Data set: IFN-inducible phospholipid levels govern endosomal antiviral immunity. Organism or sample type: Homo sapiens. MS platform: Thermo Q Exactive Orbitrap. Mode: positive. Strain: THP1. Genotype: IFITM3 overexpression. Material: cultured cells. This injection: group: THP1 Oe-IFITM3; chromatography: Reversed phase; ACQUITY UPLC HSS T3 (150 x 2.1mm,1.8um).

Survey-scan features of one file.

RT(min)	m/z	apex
13.47	236.042	3.3e4
13.47	225.058	3.0e4
13.47	241.123	3.0e4
13.47	241.973	2.8e4
13.47	255.232	2.4e4
13.47	157.991	1.8e4
13.49	184.082	1.4e5
13.49	284.972	8.7e4
13.49	282.949	5.5e4
13.49	241.087	4.3e4
13.49	270.957	2.9e4
13.49	730.574	2.9e4
13.49	302.974	2.6e4
13.49	162.113	2.5e4
13.49	1361.863	2.0e4
13.49	205.111	2.0e4
13.49	366.975	1.9e4
13.50	140.105	1.3e5
13.50	222.220	8.3e4
13.50	134.118	8.1e4
13.50	226.988	5.2e4
13.50	233.150	4.2e4
13.50	219.207	3.7e4
13.50	220.971	3.3e4
13.50	818.590	3.0e4
13.50	235.341	2.8e4
13.50	752.557	2.6e4
13.50	126.089	2.5e4
13.50	132.097	2.4e4
13.50	127.118	1.6e4
13.52	205.191	5.4e4
13.52	202.969	3.6e4
13.52	144.985	3.3e4
13.52	702.543	3.2e4
13.52	249.898	3.2e4
13.52	846.620	2.8e4
13.52	183.965	2.4e4
13.52	264.846	2.4e4
13.52	768.553	2.2e4
13.52	856.505	2.1e4
13.52	754.571	1.9e4
13.52	844.605	1.9e4
13.52	724.526	1.9e4
13.52	728.558	1.8e4
13.52	399.249	1.8e4
13.52	143.146	1.7e4
13.52	726.541	1.7e4
13.52	141.146	1.3e4
13.52	233.222	1.3e4
13.53	128.954	2.7e5
13.53	193.191	1.9e5
13.53	142.939	1.7e5
13.53	812.541	1.7e5
13.53	179.175	1.5e5
13.53	204.913	7.2e4
13.53	834.523	6.3e4
13.53	220.020	5.5e4
13.53	262.888	5.2e4
13.53	744.553	5.0e4
13.53	144.928	4.7e4
13.53	720.553	4.6e4
13.53	746.567	4.2e4
13.53	246.924	4.1e4
13.53	814.559	4.0e4
13.53	838.559	4.0e4
13.53	180.894	3.8e4
13.53	300.946	3.7e4
13.53	605.549	3.6e4
13.53	810.525	3.5e4
13.53	242.001	3.3e4
13.53	776.579	3.1e4
13.53	836.542	3.0e4
13.53	784.510	2.9e4
13.53	750.542	2.8e4
13.53	816.574	2.5e4
13.53	448.979	2.5e4
13.53	776.543	2.4e4
13.53	191.175	1.9e4
13.53	846.479	1.9e4
13.53	166.916	1.8e4
13.53	127.127	1.8e4
13.53	577.518	1.7e4
13.53	222.879	1.6e4
13.53	832.506	1.5e4
13.53	210.135	1.5e4
13.53	497.479	1.4e4
13.53	346.885	1.4e4
13.55	788.544	1.2e5
13.55	284.870	5.4e4
13.55	718.538	4.5e4
13.55	804.575	2.4e4
13.55	742.537	1.8e4
13.55	603.534	1.6e4
13.55	697.477	1.5e4
13.55	306.852	5.6e4
13.55	154.120	5.0e4
13.55	692.522	3.6e4
13.55	328.927	1.5e4
13.55	292.960	1.5e4
13.55	319.895	1.4e4
13.55	398.924	1.3e4
13.58	270.885	3.3e4
13.58	310.877	2.6e4
13.58	231.251	2.4e4
13.58	333.348	2.4e4
13.58	376.849	1.5e4
13.58	762.528	9.8e4
13.58	184.181	2.2e4
13.58	266.244	2.1e4
13.58	815.562	2.0e4
13.58	202.228	1.4e4
13.58	313.274	1.3e4
13.61	234.918	1.0e5
13.61	168.946	4.7e4
13.61	252.228	3.4e4
13.61	786.528	1.6e4
13.61	318.900	1.5e4
13.61	693.526	1.4e4
13.61	213.208	7.0e4
13.61	129.139	5.1e4
13.61	184.889	4.6e4
13.61	340.882	4.1e4
13.61	224.882	2.1e4
13.61	250.949	1.9e4
13.61	162.907	1.7e4
13.64	274.910	7.7e4
13.64	162.160	1.4e4
13.64	184.074	2.7e5
13.64	206.055	3.5e4
13.64	316.921	3.3e4
13.64	218.223	3.1e4
13.64	218.186	1.7e4
13.64	340.081	1.5e4
13.64	234.218	1.4e4
13.67	348.071	2.6e4
13.67	248.082	1.8e4
13.70	191.061	4.0e4
13.70	146.980	2.1e4
13.70	450.019	2.4e4
13.70	193.059	2.0e4
13.70	162.009	2.0e4
13.70	268.915	1.9e4
13.70	189.045	1.5e4
13.70	405.010	1.4e4
13.73	428.037	1.1e5
13.73	186.912	9.5e4
13.73	226.905	5.5e4
13.73	144.982	4.6e4
13.73	266.897	2.7e4
13.73	220.926	2.4e4
13.73	205.065	2.2e4
13.73	242.908	2.1e4
13.74	508.004	4.4e4
13.74	322.993	3.7e4
13.74	204.045	1.4e4
13.74	444.032	1.4e4
13.76	266.967	4.7e4
13.76	204.923	2.6e4
13.76	205.076	2.4e4
13.77	164.930	2.4e5
13.77	306.871	3.1e4
13.77	232.087	1.5e4
13.79	284.889	6.1e4
13.79	356.076	2.4e4
13.79	613.160	2.1e4
13.83	142.948	1.1e5
13.83	239.225	3.3e4
13.83	404.849	2.0e4
13.83	338.342	1.4e4
13.85	262.907	8.2e4
13.85	211.194	4.8e4
13.85	424.364	1.8e4
13.86	225.209	7.1e4
13.86	382.866	4.0e4
13.86	238.213	2.1e4
13.87	300.892	1.4e4
13.91	244.897	1.7e4
13.96	142.948	1.0e5
14.09	142.948	1.0e5
14.15	164.930	1.6e5
14.24	142.948	8.8e4
14.28	142.948	8.7e4
14.33	156.139	2.1e5
14.55	401.342	3.0e4
